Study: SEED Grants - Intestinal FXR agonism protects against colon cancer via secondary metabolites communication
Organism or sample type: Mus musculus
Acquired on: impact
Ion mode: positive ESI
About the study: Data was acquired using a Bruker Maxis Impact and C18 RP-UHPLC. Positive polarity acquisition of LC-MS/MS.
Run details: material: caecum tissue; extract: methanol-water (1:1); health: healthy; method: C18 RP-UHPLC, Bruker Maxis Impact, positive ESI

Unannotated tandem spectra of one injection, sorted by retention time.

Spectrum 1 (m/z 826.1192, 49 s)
peaks = [
    (188.070, 27),
    (189.073, 3),
    (205.096, 9),
    (622.028, 100),
    (623.031, 10)
]

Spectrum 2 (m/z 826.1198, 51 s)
peaks = [
    (146.060, 3),
    (188.070, 33),
    (189.074, 4),
    (205.097, 11),
    (540.006, 2),
    (622.029, 100),
    (623.032, 14),
    (624.037, 3)
]

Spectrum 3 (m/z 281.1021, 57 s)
peaks = [
    (119.037, 8),
    (120.082, 24),
    (123.083, 6),
    (136.062, 100),
    (137.064, 16),
    (144.068, 6),
    (162.041, 34),
    (237.889, 7),
    (258.124, 6),
    (277.913, 7)
]

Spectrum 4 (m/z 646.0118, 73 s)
peaks = [
    (91.055, 6),
    (123.042, 6),
    (162.045, 6),
    (183.091, 5),
    (217.074, 6),
    (303.013, 6),
    (335.143, 6),
    (398.084, 10),
    (462.964, 5),
    (644.011, 100)
]

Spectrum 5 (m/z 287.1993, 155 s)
peaks = [
    (156.079, 100),
    (157.080, 8),
    (167.069, 11),
    (168.081, 18),
    (183.090, 87),
    (212.069, 10),
    (229.094, 22),
    (243.174, 8),
    (252.925, 8),
    (254.152, 9)
]

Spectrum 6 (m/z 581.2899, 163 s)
peaks = [
    (102.096, 8),
    (118.069, 6),
    (184.170, 5),
    (209.130, 4),
    (318.262, 4),
    (441.331, 11),
    (501.335, 100),
    (502.338, 29),
    (503.327, 7),
    (581.292, 21)
]

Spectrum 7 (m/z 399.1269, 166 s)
peaks = [
    (153.102, 11),
    (192.076, 7),
    (197.125, 9),
    (242.774, 7),
    (252.097, 7),
    (253.109, 7),
    (279.083, 12),
    (356.117, 11),
    (381.127, 6),
    (399.130, 100)
]

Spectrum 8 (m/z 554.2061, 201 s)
peaks = [
    (129.100, 6),
    (182.094, 10),
    (183.103, 100),
    (184.105, 17),
    (197.121, 15),
    (205.097, 5),
    (235.195, 5),
    (300.143, 5),
    (336.106, 5),
    (552.435, 6)
]

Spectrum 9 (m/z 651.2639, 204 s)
peaks = [
    (254.104, 4),
    (261.120, 10),
    (303.133, 62),
    (304.114, 5),
    (304.144, 7),
    (319.129, 7),
    (321.146, 100),
    (322.146, 11),
    (449.190, 5),
    (589.273, 6)
]

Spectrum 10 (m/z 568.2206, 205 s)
peaks = [
    (196.112, 11),
    (197.118, 100),
    (198.121, 13)
]

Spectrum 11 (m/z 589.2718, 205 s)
peaks = [
    (110.073, 20),
    (156.078, 24),
    (183.105, 14),
    (197.118, 100),
    (198.123, 17),
    (256.094, 9),
    (321.149, 9),
    (360.153, 12),
    (435.127, 9),
    (536.648, 10)
]

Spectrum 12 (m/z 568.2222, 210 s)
peaks = [
    (196.112, 10),
    (197.118, 100),
    (198.121, 13)
]

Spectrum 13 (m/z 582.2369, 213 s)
peaks = [
    (196.111, 3),
    (197.119, 16),
    (198.121, 3),
    (210.127, 13),
    (211.133, 100),
    (212.137, 15),
    (456.275, 3)
]

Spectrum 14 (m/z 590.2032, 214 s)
peaks = [
    (120.081, 6),
    (196.114, 24),
    (197.118, 100),
    (198.122, 15),
    (338.173, 5),
    (430.483, 6),
    (444.249, 6),
    (464.237, 8),
    (465.237, 6),
    (526.234, 6)
]

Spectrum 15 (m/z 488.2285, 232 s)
peaks = [
    (182.096, 12),
    (183.102, 100),
    (184.107, 11)
]

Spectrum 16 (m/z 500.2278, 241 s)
peaks = [
    (196.112, 14),
    (197.118, 100),
    (198.121, 13),
    (213.114, 2)
]

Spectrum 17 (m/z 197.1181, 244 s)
peaks = [
    (153.067, 9),
    (154.076, 34),
    (155.082, 54),
    (156.092, 15),
    (166.076, 22),
    (181.087, 24),
    (182.094, 72),
    (183.099, 19),
    (195.100, 10),
    (197.116, 100)
]

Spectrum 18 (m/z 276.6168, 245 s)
peaks = [
    (93.058, 3),
    (119.076, 6),
    (120.079, 3),
    (163.063, 3),
    (182.095, 19),
    (183.103, 100),
    (184.105, 12),
    (197.119, 40),
    (198.122, 7),
    (272.144, 5)
]

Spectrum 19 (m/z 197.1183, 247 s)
peaks = [
    (153.071, 12),
    (154.076, 22),
    (155.086, 38),
    (166.074, 10),
    (168.086, 11),
    (180.082, 7),
    (181.088, 22),
    (182.094, 36),
    (183.097, 9),
    (197.119, 100)
]

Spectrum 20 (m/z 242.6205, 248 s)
peaks = [
    (107.048, 11),
    (155.081, 11),
    (164.987, 10),
    (166.075, 16),
    (179.086, 9),
    (182.098, 11),
    (183.102, 100),
    (184.107, 12),
    (197.118, 14),
    (199.071, 13)
]

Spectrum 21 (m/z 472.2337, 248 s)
peaks = [
    (182.096, 10),
    (183.102, 100),
    (184.106, 14)
]

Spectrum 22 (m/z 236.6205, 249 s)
peaks = [
    (116.059, 5),
    (165.070, 12),
    (166.076, 23),
    (167.078, 10),
    (181.090, 7),
    (182.097, 17),
    (183.103, 100),
    (184.106, 15),
    (199.073, 15),
    (200.070, 5)
]

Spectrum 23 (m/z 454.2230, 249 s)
peaks = [
    (182.097, 22),
    (183.102, 100),
    (184.112, 11),
    (196.113, 6),
    (211.064, 6),
    (224.057, 6),
    (352.183, 11),
    (369.194, 9),
    (451.291, 6),
    (452.303, 8)
]

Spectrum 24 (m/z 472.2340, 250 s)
peaks = [
    (182.096, 12),
    (183.102, 100),
    (184.106, 14)
]

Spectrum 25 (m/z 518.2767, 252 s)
peaks = [
    (196.110, 8),
    (197.118, 43),
    (198.121, 6),
    (210.129, 12),
    (211.134, 100),
    (212.138, 16),
    (456.275, 9),
    (457.280, 5),
    (500.260, 5),
    (518.279, 7)
]

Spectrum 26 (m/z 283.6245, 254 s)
peaks = [
    (119.073, 5),
    (163.063, 3),
    (182.096, 4),
    (183.103, 6),
    (196.111, 12),
    (197.118, 100),
    (198.122, 21),
    (211.135, 14),
    (212.139, 8),
    (214.118, 3)
]

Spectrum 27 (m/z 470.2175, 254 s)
peaks = [
    (182.097, 11),
    (183.102, 100),
    (184.106, 10)
]

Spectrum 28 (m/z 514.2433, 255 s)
peaks = [
    (196.112, 3),
    (197.118, 11),
    (210.127, 13),
    (211.134, 100),
    (212.136, 16),
    (481.209, 3)
]

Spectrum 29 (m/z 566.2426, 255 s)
peaks = [
    (195.103, 27),
    (196.108, 17),
    (197.120, 9),
    (210.128, 11),
    (211.134, 100),
    (212.137, 17),
    (277.075, 50),
    (278.074, 9),
    (440.280, 4),
    (484.231, 5)
]

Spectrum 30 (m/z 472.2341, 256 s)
peaks = [
    (182.096, 10),
    (183.102, 100),
    (184.106, 12)
]

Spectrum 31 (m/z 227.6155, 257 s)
peaks = [
    (92.054, 19),
    (107.049, 8),
    (109.066, 8),
    (113.064, 9),
    (131.068, 8),
    (166.076, 30),
    (167.023, 8),
    (169.082, 7),
    (182.099, 29),
    (183.104, 100)
]

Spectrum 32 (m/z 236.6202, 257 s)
peaks = [
    (144.044, 8),
    (146.061, 7),
    (166.076, 20),
    (167.078, 9),
    (172.039, 10),
    (181.087, 11),
    (182.094, 16),
    (183.102, 100),
    (184.106, 14),
    (199.073, 16)
]

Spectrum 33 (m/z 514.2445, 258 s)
peaks = [
    (196.111, 4),
    (197.118, 9),
    (198.121, 3),
    (210.129, 13),
    (211.098, 9),
    (211.134, 100),
    (212.137, 14),
    (227.130, 3),
    (481.215, 2)
]

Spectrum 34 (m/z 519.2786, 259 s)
peaks = [
    (183.103, 4),
    (197.117, 23),
    (198.122, 8),
    (211.099, 5),
    (211.134, 100),
    (212.137, 36),
    (213.140, 5),
    (225.111, 6),
    (516.261, 8),
    (517.257, 8)
]

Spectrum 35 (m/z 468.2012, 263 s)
peaks = [
    (139.051, 5),
    (145.103, 3),
    (158.118, 4),
    (180.107, 4),
    (182.097, 17),
    (183.103, 100),
    (184.108, 18),
    (211.146, 3),
    (251.189, 4),
    (412.313, 4)
]

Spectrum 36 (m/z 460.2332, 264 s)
peaks = [
    (84.047, 6),
    (120.080, 6),
    (182.097, 7),
    (183.105, 12),
    (196.110, 18),
    (197.118, 100),
    (198.119, 17),
    (304.125, 6),
    (305.137, 7),
    (376.002, 6)
]

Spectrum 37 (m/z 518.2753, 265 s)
peaks = [
    (196.113, 3),
    (197.118, 29),
    (198.122, 4),
    (210.127, 8),
    (211.097, 6),
    (211.134, 100),
    (212.137, 19),
    (227.131, 4),
    (456.274, 3),
    (516.258, 5)
]

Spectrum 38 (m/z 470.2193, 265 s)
peaks = [
    (182.096, 12),
    (183.102, 100),
    (184.105, 13)
]

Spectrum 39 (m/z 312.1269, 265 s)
peaks = [
    (119.090, 8),
    (181.089, 7),
    (182.095, 17),
    (183.097, 10),
    (194.094, 8),
    (196.110, 9),
    (197.118, 100),
    (198.121, 22),
    (229.120, 9),
    (230.155, 23)
]

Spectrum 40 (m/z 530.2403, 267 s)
peaks = [
    (131.087, 5),
    (167.024, 5),
    (183.102, 43),
    (184.089, 11),
    (197.118, 40),
    (198.127, 6),
    (224.105, 10),
    (225.114, 100),
    (226.115, 15),
    (528.324, 5)
]

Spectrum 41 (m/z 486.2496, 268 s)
peaks = [
    (196.112, 13),
    (197.118, 100),
    (198.121, 18)
]

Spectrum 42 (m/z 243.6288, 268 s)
peaks = [
    (163.062, 4),
    (166.076, 5),
    (169.090, 5),
    (181.089, 7),
    (182.096, 22),
    (183.102, 100),
    (184.106, 20),
    (196.113, 6),
    (197.118, 43),
    (198.122, 8)
]

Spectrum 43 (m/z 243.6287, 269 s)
peaks = [
    (105.067, 7),
    (123.046, 8),
    (166.077, 8),
    (167.076, 7),
    (181.084, 7),
    (182.096, 41),
    (183.103, 100),
    (184.109, 13),
    (196.114, 8),
    (197.119, 53)
]

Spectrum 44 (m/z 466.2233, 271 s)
peaks = [
    (121.101, 3),
    (136.074, 3),
    (183.102, 25),
    (196.110, 7),
    (197.119, 100),
    (198.122, 17),
    (255.126, 4),
    (284.117, 2),
    (430.329, 3),
    (466.217, 4)
]

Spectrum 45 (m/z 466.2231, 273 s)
peaks = [
    (147.117, 4),
    (182.095, 5),
    (183.102, 15),
    (184.107, 4),
    (196.110, 13),
    (197.119, 100),
    (198.126, 8),
    (199.124, 3),
    (209.119, 4),
    (255.119, 4)
]

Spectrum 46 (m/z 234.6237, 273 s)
peaks = [
    (144.049, 20),
    (155.084, 11),
    (172.036, 17),
    (173.043, 12),
    (182.096, 15),
    (183.101, 100),
    (194.963, 8),
    (196.108, 8),
    (197.119, 70),
    (198.125, 11)
]

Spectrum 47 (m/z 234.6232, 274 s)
peaks = [
    (116.049, 12),
    (144.045, 9),
    (172.037, 10),
    (182.096, 21),
    (183.102, 100),
    (184.108, 13),
    (196.111, 16),
    (197.119, 56),
    (198.121, 10),
    (200.103, 14)
]

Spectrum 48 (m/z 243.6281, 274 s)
peaks = [
    (99.063, 10),
    (144.044, 10),
    (172.039, 19),
    (181.087, 8),
    (182.096, 22),
    (183.103, 100),
    (184.106, 12),
    (196.112, 12),
    (197.118, 79),
    (198.122, 17)
]

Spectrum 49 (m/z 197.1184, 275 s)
peaks = [
    (152.071, 5),
    (153.068, 7),
    (154.075, 17),
    (155.083, 55),
    (166.072, 7),
    (181.087, 35),
    (182.094, 52),
    (183.098, 7),
    (195.103, 7),
    (197.118, 100)
]

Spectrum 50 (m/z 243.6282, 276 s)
peaks = [
    (116.050, 7),
    (155.083, 7),
    (172.037, 7),
    (181.090, 9),
    (182.095, 20),
    (183.103, 100),
    (184.107, 16),
    (197.117, 62),
    (198.123, 13),
    (200.103, 7)
]

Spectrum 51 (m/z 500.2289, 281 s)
peaks = [
    (183.103, 8),
    (184.087, 5),
    (197.118, 9),
    (210.092, 12),
    (211.098, 100),
    (211.131, 6),
    (212.101, 14)
]

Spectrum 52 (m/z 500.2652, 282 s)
peaks = [
    (196.112, 3),
    (197.118, 32),
    (198.122, 5),
    (210.128, 6),
    (211.134, 100),
    (212.137, 15),
    (500.265, 27)
]

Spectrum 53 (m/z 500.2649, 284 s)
peaks = [
    (196.112, 6),
    (197.118, 42),
    (198.122, 5),
    (210.128, 12),
    (211.134, 100),
    (212.137, 15),
    (500.264, 20)
]

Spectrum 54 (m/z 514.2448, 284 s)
peaks = [
    (182.095, 3),
    (183.102, 36),
    (184.087, 9),
    (211.132, 3),
    (224.107, 10),
    (225.113, 100),
    (226.118, 14),
    (413.267, 6),
    (414.273, 3)
]

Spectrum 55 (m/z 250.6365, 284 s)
peaks = [
    (98.057, 3),
    (155.083, 4),
    (162.061, 3),
    (182.094, 4),
    (183.102, 4),
    (196.111, 25),
    (197.119, 100),
    (198.122, 21),
    (211.134, 7),
    (212.138, 4)
]

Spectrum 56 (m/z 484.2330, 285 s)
peaks = [
    (196.112, 13),
    (197.118, 100),
    (198.122, 12)
]

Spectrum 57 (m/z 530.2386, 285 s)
peaks = [
    (142.938, 4),
    (183.103, 23),
    (184.088, 10),
    (197.116, 5),
    (211.097, 5),
    (224.106, 11),
    (225.113, 100),
    (226.117, 16),
    (240.102, 5),
    (241.107, 27)
]

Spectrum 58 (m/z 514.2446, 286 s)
peaks = [
    (150.089, 8),
    (183.102, 48),
    (184.097, 10),
    (197.120, 30),
    (211.136, 15),
    (225.113, 100),
    (226.117, 20),
    (413.266, 13),
    (414.271, 7),
    (511.296, 8)
]

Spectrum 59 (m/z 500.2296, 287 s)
peaks = [
    (196.111, 3),
    (197.118, 12),
    (198.123, 2),
    (210.090, 3),
    (210.128, 7),
    (211.098, 26),
    (211.134, 100),
    (212.101, 3),
    (212.137, 16)
]

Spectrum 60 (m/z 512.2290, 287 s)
peaks = [
    (183.103, 34),
    (197.119, 9),
    (224.107, 17),
    (225.113, 100),
    (226.116, 20),
    (344.257, 7),
    (413.268, 21),
    (414.271, 7),
    (439.296, 12),
    (440.294, 7)
]

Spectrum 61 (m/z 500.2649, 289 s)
peaks = [
    (196.112, 4),
    (197.118, 14),
    (210.128, 9),
    (211.134, 100),
    (212.137, 15),
    (500.265, 7)
]

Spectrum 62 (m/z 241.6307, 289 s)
peaks = [
    (98.056, 31),
    (99.060, 10),
    (155.087, 14),
    (172.040, 9),
    (182.093, 15),
    (183.099, 13),
    (196.115, 13),
    (197.118, 100),
    (198.125, 17),
    (211.134, 28)
]

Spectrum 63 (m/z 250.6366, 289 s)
peaks = [
    (98.056, 22),
    (99.060, 4),
    (106.070, 10),
    (172.039, 8),
    (196.113, 17),
    (197.118, 100),
    (198.122, 15),
    (210.125, 7),
    (211.134, 31),
    (212.139, 7)
]

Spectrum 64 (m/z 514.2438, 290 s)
peaks = [
    (182.096, 3),
    (183.102, 21),
    (184.086, 6),
    (224.108, 8),
    (225.113, 100),
    (226.117, 13)
]

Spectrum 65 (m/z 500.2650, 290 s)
peaks = [
    (196.112, 5),
    (197.118, 20),
    (198.121, 2),
    (210.128, 11),
    (211.134, 100),
    (212.137, 15),
    (500.264, 7)
]

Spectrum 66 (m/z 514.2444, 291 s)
peaks = [
    (182.096, 4),
    (183.103, 30),
    (184.088, 4),
    (184.104, 5),
    (224.108, 7),
    (225.113, 100),
    (226.116, 16)
]

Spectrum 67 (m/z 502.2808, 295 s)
peaks = [
    (196.112, 14),
    (197.118, 100),
    (198.122, 17),
    (210.127, 8),
    (211.134, 90),
    (212.137, 16),
    (487.258, 4),
    (502.280, 75)
]

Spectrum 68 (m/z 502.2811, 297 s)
peaks = [
    (183.103, 11),
    (184.087, 5),
    (196.112, 12),
    (197.118, 61),
    (198.120, 9),
    (211.098, 100),
    (211.133, 56),
    (212.101, 20),
    (212.138, 11),
    (502.282, 26)
]

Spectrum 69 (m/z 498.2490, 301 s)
peaks = [
    (196.111, 7),
    (197.119, 22),
    (198.122, 3),
    (210.128, 13),
    (211.103, 3),
    (211.133, 100),
    (212.137, 14)
]

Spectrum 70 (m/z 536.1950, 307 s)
peaks = [
    (182.094, 10),
    (183.102, 100),
    (184.106, 20),
    (262.053, 5),
    (263.061, 43),
    (264.063, 8),
    (265.054, 3)
]

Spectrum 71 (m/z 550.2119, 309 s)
peaks = [
    (195.103, 42),
    (196.110, 52),
    (197.115, 7),
    (213.113, 9),
    (276.070, 13),
    (277.075, 100),
    (278.081, 17),
    (279.077, 7),
    (353.198, 4),
    (375.178, 4)
]

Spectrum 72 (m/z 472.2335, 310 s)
peaks = [
    (146.060, 13),
    (164.071, 9),
    (171.106, 7),
    (183.101, 6),
    (195.103, 5),
    (196.104, 7),
    (198.091, 13),
    (199.097, 100),
    (200.101, 16),
    (274.145, 23)
]

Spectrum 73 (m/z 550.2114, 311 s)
peaks = [
    (195.102, 53),
    (196.111, 61),
    (197.113, 14),
    (198.121, 6),
    (211.135, 9),
    (213.118, 5),
    (276.065, 15),
    (277.075, 100),
    (278.080, 18),
    (279.072, 12)
]

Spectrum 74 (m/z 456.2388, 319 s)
peaks = [
    (182.096, 11),
    (183.102, 100),
    (184.106, 13)
]

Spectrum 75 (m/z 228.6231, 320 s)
peaks = [
    (165.069, 10),
    (166.076, 22),
    (167.080, 7),
    (168.080, 7),
    (180.081, 6),
    (181.083, 8),
    (182.095, 15),
    (183.102, 100),
    (184.107, 12),
    (199.073, 19)
]

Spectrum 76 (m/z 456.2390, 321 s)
peaks = [
    (182.097, 14),
    (183.102, 100),
    (184.106, 13)
]

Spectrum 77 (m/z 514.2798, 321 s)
peaks = [
    (211.099, 3),
    (212.106, 23),
    (213.114, 74),
    (214.116, 10),
    (226.122, 11),
    (227.129, 97),
    (228.133, 13),
    (499.256, 10),
    (500.255, 3),
    (514.281, 100)
]

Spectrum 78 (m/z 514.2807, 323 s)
peaks = [
    (183.103, 22),
    (212.107, 14),
    (213.114, 84),
    (225.114, 100),
    (226.122, 14),
    (227.129, 82),
    (228.136, 12),
    (499.259, 15),
    (512.301, 11),
    (514.283, 83)
]

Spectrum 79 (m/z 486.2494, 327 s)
peaks = [
    (146.060, 10),
    (164.070, 3),
    (197.118, 3),
    (198.089, 10),
    (212.107, 6),
    (213.113, 100),
    (214.115, 13),
    (274.145, 9),
    (275.146, 3),
    (486.244, 3)
]

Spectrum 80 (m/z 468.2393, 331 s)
peaks = [
    (183.102, 4),
    (196.112, 11),
    (197.119, 100),
    (198.122, 13)
]

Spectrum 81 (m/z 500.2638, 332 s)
peaks = [
    (187.149, 8),
    (196.111, 14),
    (197.117, 100),
    (198.124, 17),
    (201.163, 7),
    (210.127, 9),
    (211.134, 91),
    (212.140, 22),
    (374.198, 11),
    (500.265, 46)
]

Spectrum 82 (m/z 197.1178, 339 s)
peaks = [
    (153.069, 10),
    (154.078, 16),
    (155.083, 40),
    (156.085, 9),
    (166.074, 10),
    (181.090, 30),
    (182.095, 54),
    (183.099, 8),
    (195.099, 10),
    (197.119, 100)
]

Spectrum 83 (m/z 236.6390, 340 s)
peaks = [
    (115.055, 4),
    (119.053, 5),
    (120.083, 5),
    (144.082, 4),
    (181.089, 6),
    (182.094, 32),
    (183.103, 100),
    (184.104, 18),
    (197.119, 11),
    (198.121, 6)
]

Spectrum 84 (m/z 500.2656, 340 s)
peaks = [
    (175.149, 6),
    (185.132, 4),
    (199.147, 4),
    (211.099, 4),
    (212.106, 28),
    (226.123, 9),
    (227.128, 100),
    (228.134, 13),
    (274.144, 6),
    (500.265, 15)
]

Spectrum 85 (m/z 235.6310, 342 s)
peaks = [
    (146.061, 3),
    (166.080, 4),
    (169.087, 4),
    (181.089, 4),
    (182.094, 12),
    (183.103, 100),
    (184.105, 15),
    (196.112, 4),
    (197.119, 36),
    (198.121, 7)
]

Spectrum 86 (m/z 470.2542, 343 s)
peaks = [
    (182.095, 3),
    (183.102, 10),
    (196.112, 14),
    (197.118, 100),
    (198.121, 19),
    (470.254, 3)
]

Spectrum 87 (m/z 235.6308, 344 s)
peaks = [
    (146.061, 3),
    (162.056, 3),
    (166.076, 4),
    (181.088, 6),
    (182.096, 18),
    (183.103, 100),
    (184.106, 17),
    (196.112, 8),
    (197.118, 34),
    (198.121, 8)
]

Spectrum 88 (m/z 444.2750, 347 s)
peaks = [
    (107.088, 5),
    (196.111, 30),
    (197.118, 100),
    (198.122, 24),
    (201.164, 6),
    (259.118, 6),
    (353.196, 15),
    (371.214, 10),
    (429.258, 12),
    (444.277, 60)
]

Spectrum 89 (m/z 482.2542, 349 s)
peaks = [
    (196.112, 15),
    (197.118, 95),
    (198.121, 14),
    (210.127, 11),
    (211.133, 100),
    (212.138, 20),
    (276.177, 3),
    (277.179, 4),
    (467.228, 4),
    (482.253, 67)
]

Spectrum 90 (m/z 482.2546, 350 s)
peaks = [
    (109.067, 5),
    (196.114, 18),
    (197.118, 90),
    (198.121, 15),
    (210.127, 13),
    (211.134, 100),
    (212.137, 17),
    (213.142, 4),
    (467.231, 5),
    (482.254, 47)
]

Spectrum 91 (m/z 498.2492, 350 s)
peaks = [
    (182.097, 4),
    (183.102, 39),
    (184.088, 7),
    (184.108, 3),
    (198.121, 2),
    (224.110, 5),
    (225.113, 100),
    (226.117, 14)
]

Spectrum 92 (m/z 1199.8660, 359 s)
peaks = [
    (413.266, 31),
    (414.269, 9),
    (415.282, 100),
    (416.285, 25),
    (417.288, 3),
    (419.184, 3),
    (433.292, 23),
    (434.296, 6),
    (807.573, 16),
    (808.577, 8)
]

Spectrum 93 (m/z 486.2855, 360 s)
peaks = [
    (196.113, 17),
    (197.118, 100),
    (198.122, 16),
    (210.128, 7),
    (211.134, 70),
    (212.138, 15),
    (469.242, 3),
    (484.271, 28),
    (486.285, 22)
]

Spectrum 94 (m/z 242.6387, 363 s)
peaks = [
    (163.062, 4),
    (181.088, 3),
    (182.094, 5),
    (183.104, 2),
    (196.112, 11),
    (197.118, 100),
    (198.121, 15),
    (211.134, 8),
    (212.140, 3)
]

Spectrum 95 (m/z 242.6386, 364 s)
peaks = [
    (155.084, 2),
    (163.063, 5),
    (182.097, 5),
    (183.101, 3),
    (195.102, 2),
    (196.113, 13),
    (197.118, 100),
    (198.122, 14),
    (210.124, 2),
    (211.133, 8)
]

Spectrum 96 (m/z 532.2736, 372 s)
peaks = [
    (197.119, 24),
    (198.120, 5),
    (210.131, 6),
    (211.133, 100),
    (212.135, 11),
    (213.138, 4),
    (440.283, 8),
    (468.242, 4),
    (529.321, 5),
    (532.280, 4)
]

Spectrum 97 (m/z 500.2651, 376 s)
peaks = [
    (146.060, 11),
    (176.072, 3),
    (178.090, 4),
    (198.091, 4),
    (211.136, 4),
    (212.107, 11),
    (213.113, 100),
    (214.117, 15),
    (256.134, 5),
    (288.160, 18)
]

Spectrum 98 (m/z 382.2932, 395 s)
peaks = [
    (96.998, 6),
    (107.083, 11),
    (183.098, 5),
    (204.867, 6),
    (246.924, 5),
    (296.326, 5),
    (339.194, 6),
    (363.343, 6),
    (368.246, 6),
    (382.295, 100)
]

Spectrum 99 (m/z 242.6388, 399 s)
peaks = [
    (146.058, 10),
    (166.077, 6),
    (181.085, 5),
    (182.093, 26),
    (183.103, 100),
    (184.107, 16),
    (188.069, 7),
    (196.111, 13),
    (197.117, 65),
    (198.121, 19)
]

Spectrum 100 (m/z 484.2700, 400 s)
peaks = [
    (183.102, 3),
    (196.112, 11),
    (197.118, 100),
    (198.121, 13)
]
